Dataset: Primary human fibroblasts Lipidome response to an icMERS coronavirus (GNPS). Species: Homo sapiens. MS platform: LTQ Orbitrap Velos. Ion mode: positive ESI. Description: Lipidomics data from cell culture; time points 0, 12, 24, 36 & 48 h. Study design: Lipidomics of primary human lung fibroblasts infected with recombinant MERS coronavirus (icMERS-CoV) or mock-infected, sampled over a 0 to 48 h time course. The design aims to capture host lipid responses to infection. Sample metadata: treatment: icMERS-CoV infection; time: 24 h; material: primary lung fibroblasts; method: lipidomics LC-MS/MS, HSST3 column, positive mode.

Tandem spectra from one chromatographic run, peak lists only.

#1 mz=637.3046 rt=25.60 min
337.023 6
393.086 16
469.116 4
525.180 37
581.241 100
637.304 15

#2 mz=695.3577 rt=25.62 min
102.128 16
133.086 6
184.073 100
185.077 8
283.262 10
309.278 19
310.281 23
311.289 16
444.157 6
635.287 17

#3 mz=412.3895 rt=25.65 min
313.314 7
349.416 7
352.341 10
354.394 26
368.381 7
370.423 6
376.390 14
377.447 16
394.435 100
395.345 60

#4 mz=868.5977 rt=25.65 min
111.044 3
171.138 100
199.169 15
227.200 100
309.278 12

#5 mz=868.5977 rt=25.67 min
199.109 7
227.195 94
309.285 20
487.356 6
531.421 3
683.839 3
850.841 9
851.709 100

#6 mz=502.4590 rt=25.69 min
140.068 6
251.206 3
363.354 43
389.431 8
390.359 100
485.352 5

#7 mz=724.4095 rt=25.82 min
309.326 49
310.356 63
637.523 18
664.634 27
665.544 45
688.576 21
705.865 28
706.702 100
707.600 82
715.792 31

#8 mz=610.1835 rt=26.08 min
149.045 17
221.084 25
239.094 15
281.051 12
285.009 27
299.061 21
355.069 100
400.984 11
415.036 10
418.995 7

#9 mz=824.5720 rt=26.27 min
171.081 17
199.092 4
227.151 100
309.271 6
431.305 4
487.345 4
526.326 3
531.440 3
807.007 10
807.658 55

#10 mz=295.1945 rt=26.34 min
97.137 9
111.141 8
151.192 8
165.198 12
193.167 10
207.244 11
249.233 11
259.253 8
263.257 10
277.250 100

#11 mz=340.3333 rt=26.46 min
266.316 9
267.308 100
280.316 39
294.270 5
295.334 4
298.343 39
304.200 6
312.367 86
322.313 62
323.292 9

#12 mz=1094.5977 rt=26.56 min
341.233 15
493.331 48
569.404 5
625.439 60
777.546 100
909.539 60
1009.568 4
1076.292 4
1077.043 5
1077.775 3

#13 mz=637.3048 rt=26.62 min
337.023 6
393.086 15
469.116 4
525.180 38
581.241 100
637.304 14

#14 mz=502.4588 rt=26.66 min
140.073 5
363.366 43
389.396 8
390.385 100
391.361 5
484.543 4
485.409 12

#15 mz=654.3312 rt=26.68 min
309.327 5
310.350 5
501.465 4
542.536 11
598.474 3
636.645 21
637.478 100
638.409 3

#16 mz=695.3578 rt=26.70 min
571.632 20
608.610 18
621.459 57
635.397 48
637.570 26
663.870 25
676.684 44
677.586 100
678.621 49
686.839 16

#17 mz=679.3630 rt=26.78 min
184.030 100
309.374 34
605.594 19
619.667 15
621.528 41
623.638 13
647.567 13
660.593 17
661.587 89
662.545 69

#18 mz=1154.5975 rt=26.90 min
309.217 48
622.324 29
851.504 25
870.787 24
996.323 37
1064.995 25
1067.864 100
1069.738 29
1136.871 25
1138.704 31

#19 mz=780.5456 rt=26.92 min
171.135 34
227.190 100
227.890 3
431.391 4
487.445 7
721.622 5
762.981 11
763.638 60

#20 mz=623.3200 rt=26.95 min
434.158 1
566.249 5
567.253 11
623.315 100

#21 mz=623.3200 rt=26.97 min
565.535 6
566.330 38
567.330 100
605.529 6
614.903 3

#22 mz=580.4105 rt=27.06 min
496.415 100
524.445 24
525.265 16
562.490 4

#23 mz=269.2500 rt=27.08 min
157.134 5
171.156 5
177.222 3
185.214 5
199.217 7
213.182 3
233.216 26
251.238 100

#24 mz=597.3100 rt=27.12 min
523.467 4
537.411 8
539.374 5
541.325 9
578.691 4
579.522 12
580.515 100

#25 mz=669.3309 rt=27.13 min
181.026 16
245.093 6
283.109 7
301.156 8
313.119 17
369.182 92
501.142 5
557.205 45
613.268 100
669.330 39

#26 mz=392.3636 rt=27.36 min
113.132 15
148.966 26
149.957 12
262.058 8
279.279 17
280.167 30
308.270 11
333.260 7
374.283 100
375.258 27

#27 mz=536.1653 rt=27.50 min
149.045 61
167.055 18
221.084 11
223.063 8
281.051 61
299.061 100
326.965 7
344.976 33
359.028 14
415.036 18

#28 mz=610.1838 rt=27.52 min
149.045 16
221.084 24
239.094 15
281.051 13
285.009 28
299.061 21
355.069 100
400.984 10
415.036 10
418.995 7

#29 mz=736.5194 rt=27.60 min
171.125 35
199.238 3
227.199 100
654.545 4
718.657 13
719.582 99

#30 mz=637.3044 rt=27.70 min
337.023 6
393.086 15
469.116 4
525.179 36
581.241 100
637.302 14

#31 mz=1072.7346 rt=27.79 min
227.212 100
243.268 7
331.335 9
337.376 11
359.298 7
573.484 5
1000.202 6
1014.941 6
1054.640 9
1055.849 87

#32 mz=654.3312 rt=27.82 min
596.533 13
598.350 6
622.546 3
636.499 13
637.439 100

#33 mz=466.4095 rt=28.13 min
312.358 16
448.424 61
449.448 100
450.092 4
457.979 10

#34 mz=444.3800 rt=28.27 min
304.336 9
318.344 12
324.712 9
345.370 26
372.368 9
386.411 9
409.317 14
415.381 9
426.464 100
427.431 66

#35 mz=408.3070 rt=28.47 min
220.152 17
221.164 87
222.137 23
249.164 34
250.171 100
266.183 81
362.334 66
389.406 19
390.396 32
406.326 39

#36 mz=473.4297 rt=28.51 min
347.292 11
389.385 9
399.302 15
413.311 10
415.443 18
417.272 80
427.381 11
437.437 11
455.408 100
456.340 73

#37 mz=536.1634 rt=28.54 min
149.045 52
167.055 15
221.084 11
223.063 10
281.051 60
299.062 100
341.018 8
344.976 21
359.029 15
415.036 47

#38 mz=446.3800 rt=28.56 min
149.060 4
176.991 5
297.278 11
345.239 31
346.242 100
416.319 11
428.319 8

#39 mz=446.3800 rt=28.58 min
345.262 6
346.274 20
386.244 4
390.384 6
400.465 5
411.211 6
428.420 35
429.312 38
430.143 100
437.956 17

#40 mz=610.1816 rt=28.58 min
149.045 15
221.084 25
239.094 15
281.051 13
285.009 27
299.061 21
355.069 100
400.984 11
415.036 10
418.995 7

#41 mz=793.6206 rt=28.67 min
509.379 24
606.766 38
607.662 34
608.721 78
719.517 23
733.744 33
735.452 22
744.848 20
775.601 100
776.640 32

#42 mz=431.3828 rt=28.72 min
98.984 61
208.953 15
210.950 7
311.294 28
312.297 100
343.016 3
361.026 6

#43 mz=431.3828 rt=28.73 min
173.098 9
209.182 11
228.255 9
311.369 31
312.376 100
319.001 27
320.984 50
343.112 12
403.451 5
413.399 36

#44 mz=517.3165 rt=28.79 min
311.287 28
377.296 29
391.311 25
443.381 14
457.332 16
461.473 16
481.543 16
499.456 100
500.561 19
508.895 13

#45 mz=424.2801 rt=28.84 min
237.099 100
265.186 12
266.150 33
282.137 14
310.176 6
378.365 17
388.398 6
406.397 54
407.367 27
422.343 23

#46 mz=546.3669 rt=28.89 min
103.039 7
104.107 56
106.893 7
133.086 17
146.980 13
247.205 6
291.231 14
394.826 6
403.204 8
487.278 100

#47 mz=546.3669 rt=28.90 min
459.372 8
486.512 9
487.444 24
510.783 7
511.439 7
514.479 5
527.646 16
528.562 54
529.426 100
537.681 8

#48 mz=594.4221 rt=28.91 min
291.194 12
375.251 14
376.259 31
384.228 10
426.311 18
468.285 4
510.369 100
594.426 31

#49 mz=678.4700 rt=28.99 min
184.074 100
227.202 33
228.185 4
620.625 3
646.579 4
660.727 15
661.588 63
670.216 71

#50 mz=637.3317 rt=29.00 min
165.031 14
241.062 8
297.125 12
337.024 3
353.187 100
393.086 9
525.165 15
525.227 20
581.213 29
581.289 80

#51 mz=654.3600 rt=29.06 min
297.248 12
582.516 43
594.390 12
595.542 19
596.532 14
598.317 48
636.459 24
637.407 100
645.477 12
646.178 10

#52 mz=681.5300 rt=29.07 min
102.128 4
133.086 26
177.112 11
184.073 17
185.076 4
186.076 3
221.138 3
510.368 21
594.425 100
681.534 17

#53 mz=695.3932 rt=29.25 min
594.552 9
637.418 100
677.431 8

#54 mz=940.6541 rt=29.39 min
199.106 45
227.173 100
243.155 4
331.249 4
459.414 4
531.481 5
566.277 14
856.695 4
922.773 9
923.706 41

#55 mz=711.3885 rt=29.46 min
118.123 100
123.116 4
133.086 4
184.074 7
227.199 3
255.233 5
309.280 6
315.219 3
653.334 58
674.629 4

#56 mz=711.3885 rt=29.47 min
635.664 10
637.289 36
638.445 22
651.548 22
652.612 14
653.452 100
675.756 11
692.710 16
693.646 52
694.665 22

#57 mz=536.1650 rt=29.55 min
149.045 52
167.055 15
221.084 10
223.063 10
281.051 60
299.061 100
341.017 8
344.976 20
359.028 17
415.036 46

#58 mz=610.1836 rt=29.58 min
149.045 16
221.084 24
239.094 15
281.051 12
285.009 26
299.061 21
355.069 100
400.984 10
415.036 11
418.995 7

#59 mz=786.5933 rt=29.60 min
133.086 11
184.073 38
311.294 100

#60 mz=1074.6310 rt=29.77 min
265.266 8
361.353 7
549.382 27
833.580 100
988.590 8
989.710 14
1021.953 7
1056.710 23
1057.757 18
1070.485 13

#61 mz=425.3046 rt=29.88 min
211.209 13
267.188 42
321.251 14
323.281 100
351.366 9
369.395 63
381.374 43
397.460 13
407.346 74
408.305 9

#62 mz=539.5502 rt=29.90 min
270.313 100
271.067 4
283.227 3
479.361 4
506.196 16
521.674 28
522.340 38
523.186 7

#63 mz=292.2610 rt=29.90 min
95.085 2
109.101 3
123.116 2
131.070 2
137.132 3
164.107 1
165.151 3
274.178 3
274.254 2
292.260 100

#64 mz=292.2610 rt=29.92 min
138.086 12
152.195 13
165.187 11
189.243 13
194.169 17
229.153 12
232.183 21
257.247 33
274.248 100
275.216 50

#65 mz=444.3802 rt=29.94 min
223.024 12
224.220 10
318.289 25
384.285 8
386.432 31
387.337 11
388.315 31
409.464 9
426.433 100
427.430 60

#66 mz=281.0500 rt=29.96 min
109.128 16
137.175 7
179.183 7
197.180 6
205.163 7
206.224 7
207.242 26
221.216 11
263.265 100
264.296 15

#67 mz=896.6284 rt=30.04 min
199.101 50
227.171 100
459.446 6
487.471 7
531.455 3
711.802 5
809.677 6
878.891 7
879.709 44

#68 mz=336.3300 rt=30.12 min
166.155 6
178.065 3
180.211 4
192.145 5
206.226 3
252.252 3
301.287 6
318.363 21
319.270 19
336.333 100

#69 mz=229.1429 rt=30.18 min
129.873 5
169.200 5
175.175 8
176.145 47
183.123 5
193.187 8
194.185 98
211.192 48
212.139 100
212.777 8

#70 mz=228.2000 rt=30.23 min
175.193 34
193.225 83
210.248 15
211.215 100
211.954 4

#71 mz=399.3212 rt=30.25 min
199.072 14
255.176 80
273.180 24
299.170 100
339.272 12
343.263 38
353.287 11
371.304 16
381.389 53
382.401 28

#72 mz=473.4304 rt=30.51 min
413.352 18
415.454 12
417.304 85
418.330 9
427.402 10
429.375 9
431.386 9
441.460 10
455.415 100
456.442 58

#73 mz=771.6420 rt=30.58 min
659.546 23
673.729 28
674.628 30
697.472 25
711.733 37
713.574 31
735.437 39
739.625 24
753.676 100
754.527 64

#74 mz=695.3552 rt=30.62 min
102.128 30
311.294 100
312.297 83
499.260 23
537.311 31
555.321 52
593.372 21
611.385 20
639.385 31
663.442 46

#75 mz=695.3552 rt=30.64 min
311.251 17
312.360 8
537.412 11
593.415 24
635.652 8
637.465 11
639.423 45
663.646 19
677.556 59
678.535 100

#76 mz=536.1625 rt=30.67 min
149.045 48
167.055 15
221.084 10
223.063 10
281.051 59
299.061 100
341.017 8
344.976 20
359.028 15
415.036 44

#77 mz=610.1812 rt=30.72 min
149.045 16
221.084 24
227.200 9
239.094 17
281.051 13
285.009 27
299.061 21
355.069 100
400.984 10
415.036 11

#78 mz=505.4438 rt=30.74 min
127.073 3
140.107 8
239.197 8
266.172 2
281.195 56
351.323 22
393.321 61
433.400 4
490.422 2
505.446 100

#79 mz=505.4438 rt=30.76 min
281.215 26
351.356 5
393.371 100
487.523 10
488.414 6

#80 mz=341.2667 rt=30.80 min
117.061 12
151.101 5
229.186 30
267.263 47
268.085 6
281.341 11
282.304 4
322.724 5
323.384 100
324.238 12

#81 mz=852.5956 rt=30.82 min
199.135 56
227.185 100
459.409 6
487.439 6
765.605 6
834.913 8
835.706 44
852.588 7

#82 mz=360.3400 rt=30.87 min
85.059 16
97.071 9
111.028 8
115.055 100
191.147 12
304.293 8
305.170 15
325.242 8
342.314 45
343.226 33

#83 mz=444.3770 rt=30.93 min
223.145 19
224.137 14
300.373 49
311.355 32
356.395 8
388.362 21
399.361 8
426.387 100
427.373 50
428.311 8

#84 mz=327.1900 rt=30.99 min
105.033 17
137.023 47
215.070 100
249.148 9

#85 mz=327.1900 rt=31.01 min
215.090 55
243.176 10
249.247 17
251.074 44
265.289 26
267.242 10
281.181 10
285.278 17
291.326 10
309.341 100

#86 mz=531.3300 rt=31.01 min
309.160 8
418.292 5
419.199 4
441.255 8
475.260 100
531.323 37

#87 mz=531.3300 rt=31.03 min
418.395 3
441.334 8
457.190 5
471.378 5
473.504 5
475.284 100
476.035 3
512.433 6
513.431 19
514.256 4

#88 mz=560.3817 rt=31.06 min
473.481 24
497.450 13
500.343 19
502.466 14
504.442 13
516.534 17
525.530 17
541.530 22
542.561 76
543.451 100

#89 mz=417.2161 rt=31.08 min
305.142 4
319.149 7
361.248 100
362.204 5
363.254 14
375.269 9
399.437 12

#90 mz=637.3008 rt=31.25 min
311.324 4
525.048 4
581.316 100
619.416 4

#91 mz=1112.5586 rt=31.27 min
311.254 22
569.541 27
777.334 23
909.716 23
1002.229 39
1007.697 25
1027.691 32
1064.038 27
1094.344 65
1095.771 100

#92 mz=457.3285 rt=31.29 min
195.121 13
331.212 100
332.011 3
401.339 8
439.424 14
440.448 6

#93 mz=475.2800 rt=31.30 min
362.159 15
363.162 25
418.221 27
419.224 100
475.287 21

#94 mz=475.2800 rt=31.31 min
417.324 9
418.325 58
419.322 100
458.434 56

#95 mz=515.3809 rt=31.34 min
389.369 16
403.482 8
455.427 25
457.509 12
459.352 68
473.413 14
483.477 8
497.376 100
498.601 44
507.412 8

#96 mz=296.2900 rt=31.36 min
71.032 14
97.115 100
111.090 77
125.140 71
139.175 28
153.175 20
194.213 10
198.196 14
226.276 17
278.288 55

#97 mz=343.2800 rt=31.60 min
109.101 11
123.041 13
135.080 11
149.060 21
183.062 13
217.123 10
255.121 10
283.318 76
301.329 29
325.329 100

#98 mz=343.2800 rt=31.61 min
101.082 7
119.004 29
231.157 91
243.294 6
255.191 7
283.298 11
299.319 7
301.297 11
325.345 100
326.310 10

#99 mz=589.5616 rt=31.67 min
306.272 100
311.293 52
458.542 20
502.540 29
515.495 21
529.424 14
531.480 35
553.494 16
571.511 95
572.530 33

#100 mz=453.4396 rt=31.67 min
95.086 14
109.101 10
123.117 7
149.059 9
177.090 9
187.144 7
191.106 100
205.123 10
233.117 35
244.144 7
